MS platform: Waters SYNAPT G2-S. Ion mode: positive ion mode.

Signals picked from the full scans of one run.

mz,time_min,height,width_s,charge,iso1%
491.288,19.73,5.6e2,1,-,-
386.751,19.73,5.5e2,3,-,-
414.958,19.76,5.4e2,3,-,-
446.272,19.78,5.8e2,8,1,26
360.366,19.88,6.0e2,3,-,-
447.249,19.89,6.0e2,1,-,-
180.981,19.90,6.2e2,2,-,-
59.062,19.92,5.6e2,2,-,-
360.365,19.93,5.7e2,3,-,-
170.131,19.95,1.1e3,2,-,-
329.250,19.96,7.9e2,1,-,-
325.217,19.98,5.1e2,1,-,-
446.270,19.99,5.8e2,4,-,-
244.230,20.03,6.7e2,4,-,-
268.266,20.03,2.3e3,6,-,-
371.330,20.03,1.8e3,6,1,24
329.253,20.03,1.1e3,1,-,-
325.215,20.06,5.5e2,4,-,-
446.271,20.06,5.4e2,13,1,46
59.062,20.15,5.5e2,3,-,-
448.259,20.16,5.5e2,8,-,-
262.984,20.22,5.8e2,6,-,-
503.327,20.23,8.2e2,5,1,25
170.131,20.25,8.3e2,14,-,-
446.275,20.28,6.4e2,6,-,-
111.093,20.29,9.4e2,17,-,-
620.295,20.33,5.6e2,5,-,-
661.322,20.34,7.4e2,4,-,-
559.336,20.37,5.4e2,2,-,-
491.280,20.43,9.7e2,2,-,-
195.188,20.45,7.7e2,6,-,-
331.217,20.46,6.9e2,4,-,-
180.980,20.46,6.1e2,2,-,-
329.254,20.49,1.2e3,40,-,-
446.271,20.59,7.5e2,3,-,-
171.151,20.64,5.1e2,2,-,-
360.366,20.64,5.6e2,3,-,-
491.282,20.66,1.1e3,7,-,-
1030.353,20.70,6.2e2,5,-,-
505.274,20.72,7.0e2,4,1,26
